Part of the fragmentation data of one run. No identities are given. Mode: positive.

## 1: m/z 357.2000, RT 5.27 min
(125.0959 0.389)
(137.0587 0.542)
(161.0941 0.435)
(179.0964 0.374)
(179.1443 0.374)
(191.9343 0.374)
(197.0425 0.389)
(199.1368 1.000)
(230.1282 0.557)
(237.1688 0.382)
(273.2147 0.382)
(276.2012 0.389)
(277.1489 0.374)
(279.1265 0.405)
(339.2033 0.412)
(341.8983 0.427)
(355.2811 0.550)
(357.2005 0.939)

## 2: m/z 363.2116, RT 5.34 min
(127.0798 0.011)
(135.0813 0.013)
(155.9935 0.012)
(167.8736 0.011)
(185.0969 0.011)
(199.1174 0.011)
(214.7767 0.011)
(248.2212 0.011)
(281.1412 0.011)
(312.2593 0.014)
(319.2253 0.012)
(341.2411 0.011)
(360.2284 0.013)
(361.0312 0.011)
(361.1590 0.012)
(361.2345 0.392)
(361.3131 0.016)
(363.2150 1.000)

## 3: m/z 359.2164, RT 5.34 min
(137.0564 0.154)
(157.0639 0.097)
(161.1167 0.080)
(177.0970 0.081)
(180.9570 0.077)
(189.0888 0.113)
(230.1282 0.152)
(247.1378 0.100)
(266.1474 0.080)
(271.1279 0.302)
(271.2137 0.093)
(277.1797 0.225)
(316.2307 0.081)
(320.1382 0.081)
(321.1856 0.080)
(331.2075 0.081)
(357.2054 0.078)
(359.2194 1.000)

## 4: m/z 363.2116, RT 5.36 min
(109.0642 0.025)
(153.0873 0.022)
(205.1026 0.024)
(216.9194 0.023)
(225.0200 0.024)
(229.1244 0.022)
(237.1534 0.025)
(251.1513 0.023)
(261.2012 0.023)
(269.2335 0.024)
(275.1089 0.024)
(277.2217 0.027)
(280.2212 0.023)
(301.1375 0.023)
(334.0706 0.025)
(360.2347 0.032)
(361.2350 0.560)
(363.2147 1.000)

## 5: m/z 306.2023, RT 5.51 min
(120.1171 0.071)
(139.0434 0.040)
(179.0670 0.554)
(205.1253 0.045)
(205.1709 0.061)
(217.2007 0.040)
(221.1093 0.040)
(233.1899 0.042)
(235.2117 0.041)
(247.0282 0.047)
(248.2462 0.066)
(261.2204 0.041)
(279.1929 0.046)
(287.2017 0.045)
(289.1573 0.041)
(291.2047 0.042)
(293.1157 0.044)
(306.2044 1.000)

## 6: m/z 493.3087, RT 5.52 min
(135.1206 0.070)
(177.1101 0.099)
(234.0779 0.064)
(234.1175 0.066)
(299.2001 0.075)
(300.1714 0.064)
(308.9035 0.073)
(355.1805 0.075)
(359.2116 0.071)
(367.8608 0.077)
(381.1914 0.075)
(415.1273 0.070)
(421.2237 0.077)
(422.6853 0.075)
(433.0232 0.078)
(433.1930 0.073)
(452.2483 0.070)
(493.3147 1.000)

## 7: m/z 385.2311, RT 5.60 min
(107.0459 0.015)
(134.0685 0.018)
(146.0872 0.021)
(196.1147 0.106)
(217.1194 0.019)
(228.0993 0.016)
(241.0676 0.016)
(283.1162 0.016)
(307.2265 0.020)
(309.2194 0.019)
(328.2460 0.016)
(343.2250 0.020)
(345.1851 0.017)
(365.2033 0.019)
(369.2180 0.018)
(371.2291 0.017)
(383.2168 0.052)
(385.2362 1.000)

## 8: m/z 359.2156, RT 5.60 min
(132.9971 0.046)
(133.0866 0.047)
(145.1005 0.043)
(177.1266 0.047)
(191.0703 0.090)
(191.1414 0.048)
(217.0901 0.040)
(237.0776 0.044)
(281.1921 0.041)
(288.9287 0.045)
(293.2238 0.055)
(302.2166 0.043)
(304.1914 0.049)
(323.2581 0.042)
(339.1896 0.039)
(353.3692 0.042)
(357.2091 0.091)
(359.2187 1.000)

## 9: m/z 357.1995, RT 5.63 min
(125.0963 0.492)
(128.9690 0.377)
(131.9208 0.385)
(150.0602 0.451)
(156.0934 0.385)
(163.0780 0.394)
(174.0604 0.500)
(176.9414 0.410)
(199.0251 0.377)
(199.1518 0.517)
(203.0624 0.410)
(219.1058 0.402)
(220.9533 0.517)
(228.1066 0.377)
(300.9210 0.484)
(311.1787 0.377)
(319.2712 0.492)
(357.2018 1.000)

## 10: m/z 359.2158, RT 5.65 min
(119.0817 0.060)
(155.1130 0.054)
(163.1490 0.059)
(193.0555 0.056)
(213.1184 0.046)
(218.1642 0.051)
(226.9527 0.046)
(228.1125 0.057)
(246.2197 0.060)
(275.1642 0.084)
(278.0711 0.055)
(279.2302 0.048)
(317.2158 0.046)
(318.2184 0.049)
(321.1615 0.062)
(339.2004 0.047)
(356.1646 0.048)
(359.2200 1.000)

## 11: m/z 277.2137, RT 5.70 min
(95.0849 0.418)
(99.0828 0.388)
(107.0850 0.454)
(109.0991 1.000)
(123.1190 0.654)
(135.1161 0.479)
(136.1219 0.364)
(137.1323 0.406)
(145.1025 0.364)
(147.1235 0.551)
(151.1167 0.382)
(151.1510 0.467)
(159.1149 0.751)
(161.1341 0.503)
(187.1458 0.454)
(195.1363 0.909)
(275.1162 0.442)
(275.2088 0.782)

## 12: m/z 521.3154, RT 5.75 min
(174.0362 0.078)
(194.0709 0.087)
(229.0641 0.099)
(234.9981 0.083)
(237.1472 0.119)
(247.1408 0.078)
(290.2050 0.087)
(335.1660 0.078)
(336.2114 0.142)
(337.1030 0.080)
(343.8544 0.085)
(351.0417 0.087)
(450.2755 0.320)
(451.2803 0.137)
(480.4918 0.078)
(508.5133 0.083)
(518.3867 0.078)
(521.3165 1.000)

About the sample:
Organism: Cyanobacteria
Instrument: maXis
Study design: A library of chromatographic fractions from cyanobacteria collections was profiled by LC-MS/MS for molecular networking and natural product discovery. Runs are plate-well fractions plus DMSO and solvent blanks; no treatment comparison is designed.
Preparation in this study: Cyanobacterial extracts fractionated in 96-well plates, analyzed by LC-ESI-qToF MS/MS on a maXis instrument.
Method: LC-ESI-qToF MS/MS, maXis
Project: Cyanobacteria
Accession: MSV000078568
